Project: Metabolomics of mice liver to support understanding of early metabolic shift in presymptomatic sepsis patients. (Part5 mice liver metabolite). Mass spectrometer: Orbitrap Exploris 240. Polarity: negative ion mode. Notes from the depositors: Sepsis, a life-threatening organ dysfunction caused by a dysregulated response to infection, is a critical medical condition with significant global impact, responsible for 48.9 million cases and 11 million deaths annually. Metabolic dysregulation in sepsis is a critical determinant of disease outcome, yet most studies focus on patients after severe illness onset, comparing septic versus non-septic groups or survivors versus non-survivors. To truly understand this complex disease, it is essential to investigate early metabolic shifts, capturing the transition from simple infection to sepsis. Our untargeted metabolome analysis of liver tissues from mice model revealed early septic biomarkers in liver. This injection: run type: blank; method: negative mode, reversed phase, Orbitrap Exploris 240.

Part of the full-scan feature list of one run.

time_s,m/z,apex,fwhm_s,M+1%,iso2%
625,152.978,3.3e4,6,-,-
625,244.884,2.7e4,12,-,-
625,157.863,3.7e4,10,-,-
625,343.893,3.1e4,7,-,-
625,237.959,2.9e4,3,-,-
626,579.813,3.3e4,8,-,-
626,582.881,3.2e4,16,-,-
626,102.934,8.5e4,7,-,-
626,738.767,5.3e4,57,-,-
626,308.864,3.6e4,15,-,-
626,507.876,3.6e4,12,-,-
626,860.677,3.1e4,5,-,-
627,104.929,4.8e4,185,-,-
627,778.711,3.5e4,5,-,-
627,641.777,3.5e4,8,-,-
627,293.178,3.1e4,7,-,-
628,328.890,3.8e4,9,-,-
628,302.874,3.8e4,34,-,-
628,535.806,3.4e4,16,-,-
628,538.802,3.3e4,9,-,-
628,174.961,2.5e4,5,-,-
628,117.000,3.7e4,40,-,-
628,319.889,2.9e4,10,-,-
628,141.936,2.9e4,16,-,-
628,321.872,2.7e4,5,-,-
628,488.808,2.5e4,7,-,-
629,294.954,5.0e4,77,-,-
629,261.900,3.0e4,15,-,-
629,305.910,2.5e4,5,-,-
629,134.988,2.4e4,9,-,-
630,102.934,9.1e4,3,-,-
630,327.831,5.3e4,155,-,-
630,174.951,3.0e4,14,-,-
630,220.945,2.6e4,5,-,-
630,344.864,2.5e4,11,-,-
630,678.796,2.5e4,7,-,-
631,264.889,2.5e4,9,-,-
632,462.878,6.7e4,44,-,-
632,231.871,3.8e4,38,-,-
632,130.984,3.2e4,10,-,-
632,236.920,2.7e4,7,-,-
632,598.779,2.6e4,5,-,-
632,348.839,3.1e4,28,-,-
632,306.908,2.8e4,8,-,-
632,314.849,2.4e4,9,-,-
633,236.879,3.0e4,8,-,-
633,333.865,3.0e4,7,-,-
633,244.884,2.8e4,5,-,-
634,162.934,4.0e4,11,-,-
634,550.800,3.5e4,14,-,-
634,365.884,3.4e4,20,-,-
634,204.897,3.3e4,3,-,-
634,114.949,3.0e4,4,-,-
634,119.033,2.8e4,12,-,-
634,432.182,2.6e4,5,-,-
634,171.947,2.5e4,7,-,-
634,202.929,2.8e4,22,-,-
634,320.834,2.8e4,16,-,-
634,147.935,2.5e4,11,-,-
635,102.934,8.8e4,9,-,-
635,270.971,4.2e4,88,-,-
635,285.853,3.3e4,27,-,-
635,159.887,3.3e4,21,-,-
635,330.899,3.3e4,15,-,-
635,142.929,3.2e4,15,-,-
635,744.784,2.6e4,5,-,-
636,212.921,6.0e4,24,-,-
636,215.862,2.9e4,6,-,-
636,517.780,3.4e4,7,-,-
636,221.842,3.3e4,18,-,-
636,293.178,2.5e4,9,-,-
637,289.895,4.6e4,17,-,-
637,216.870,4.2e4,32,-,-
637,101.981,3.9e4,15,-,-
637,407.879,3.8e4,61,-,-
637,541.824,3.4e4,10,-,-
637,402.851,2.9e4,3,-,-
637,493.819,2.5e4,7,-,-
638,384.874,4.2e4,11,-,-
638,224.909,4.1e4,33,-,-
638,184.890,3.9e4,74,-,-
638,290.890,3.7e4,19,-,-
638,588.820,3.1e4,10,-,-
638,261.881,3.0e4,6,-,-
638,444.879,3.0e4,5,-,-
638,218.868,2.7e4,9,-,-
638,209.919,4.5e4,16,-,-
638,157.863,3.5e4,23,-,-
638,367.877,2.6e4,10,-,-
638,482.811,2.5e4,7,-,-
638,335.881,2.5e4,13,-,-
639,667.704,3.6e4,10,-,-
639,527.808,3.2e4,11,-,-
639,594.837,3.2e4,24,-,-
639,417.848,2.7e4,7,-,-
639,330.827,2.6e4,12,-,-
639,437.814,2.4e4,11,-,-
640,327.906,3.2e4,12,-,-
640,260.902,3.0e4,11,-,-
640,199.887,5.0e4,54,-,-
640,251.915,4.0e4,58,-,-
640,455.787,3.3e4,5,-,-
641,464.164,3.6e4,25,-,-
641,138.899,3.5e4,5,-,-
641,426.829,3.5e4,11,-,-
641,228.897,3.2e4,14,-,-
641,201.867,3.2e4,6,-,-
641,292.883,3.1e4,16,-,-
641,860.677,3.0e4,14,-,-
641,538.826,2.6e4,8,-,-
641,131.935,2.4e4,5,-,-
642,191.932,6.1e4,21,-,-
642,362.941,4.7e4,131,-,-
642,325.907,3.5e4,30,-,-
642,690.750,3.2e4,13,-,-
642,333.864,3.1e4,14,-,-
642,678.798,2.7e4,3,-,-
642,102.957,2.6e4,7,-,-
642,274.960,5.1e4,54,-,-
642,452.923,4.1e4,28,-,-
642,114.949,2.6e4,5,-,-
642,130.984,2.6e4,4,-,-
643,513.311,8.8e4,5,-,-
643,102.934,7.7e4,10,-,-
643,131.944,3.1e4,21,-,-
643,166.994,2.5e4,4,-,-
644,223.951,4.1e4,34,-,-
644,147.942,3.7e4,14,-,-
644,171.947,3.5e4,11,-,-
644,404.954,2.9e4,6,-,-
645,289.895,4.0e4,17,-,-
645,550.799,3.4e4,10,-,-
646,257.920,5.2e4,49,-,-
646,384.874,4.5e4,11,-,-
646,206.855,3.6e4,20,-,-
646,128.871,3.2e4,6,-,-
646,327.906,3.0e4,8,-,-
646,483.792,3.0e4,5,-,-
646,517.779,2.8e4,7,-,-
646,641.777,2.7e4,5,-,-
646,312.837,5.0e4,6,-,-
646,86.947,4.3e4,7,-,-
646,162.934,3.4e4,3,-,-
646,336.846,3.0e4,3,-,-
646,220.945,2.6e4,5,-,-
646,500.784,2.4e4,4,-,-
647,305.870,4.3e4,43,-,-
647,297.925,4.3e4,97,-,-
647,417.849,4.1e4,5,-,-
647,178.961,3.1e4,6,-,-
647,204.897,3.0e4,6,-,-
647,539.861,2.5e4,7,-,-
648,477.778,2.6e4,7,-,-
648,530.792,2.4e4,5,-,-
648,318.872,2.4e4,8,-,-
648,321.211,9.2e4,5,-,-
648,173.876,3.1e4,28,-,-
648,624.708,3.0e4,3,-,-
648,488.808,2.8e4,6,-,-
648,138.899,2.7e4,6,-,-
648,209.928,2.6e4,5,-,-
648,748.724,2.5e4,5,-,-
648,208.977,2.5e4,7,-,-
649,756.740,5.1e4,6,-,-
649,159.887,3.6e4,44,-,-
649,369.878,3.4e4,10,-,-
649,418.846,3.4e4,7,-,-
649,367.877,3.2e4,14,-,-
649,214.880,2.9e4,20,-,-
649,582.881,2.8e4,5,-,-
649,408.843,2.7e4,4,-,-
649,75.009,3.6e4,7,-,-
650,557.337,7.2e4,4,-,-
650,393.894,4.9e4,85,-,-
650,214.926,3.1e4,13,-,-
650,130.939,2.4e4,9,-,-
651,100.953,4.0e4,16,-,-
651,343.893,3.3e4,14,-,-
651,468.816,3.1e4,3,-,-
651,174.961,2.5e4,14,-,-
651,372.901,4.1e4,9,-,-
651,186.934,3.7e4,89,-,-
651,414.851,3.4e4,18,-,-
651,227.887,2.8e4,25,-,-
651,483.792,2.8e4,9,-,-
652,314.848,3.3e4,14,-,-
652,344.864,3.1e4,18,-,-
652,321.872,3.0e4,8,-,-
653,191.932,4.9e4,29,-,-
653,426.103,3.6e4,20,-,-
653,244.884,3.3e4,14,-,-
653,557.814,3.3e4,9,-,-
653,159.008,3.1e4,11,-,-
653,394.818,3.0e4,17,-,-
653,618.736,2.9e4,5,-,-
653,472.812,2.7e4,6,-,-
653,495.791,2.5e4,4,-,-
653,218.868,2.4e4,3,-,-
653,464.803,4.0e4,39,-,-
653,463.890,4.0e4,18,-,-
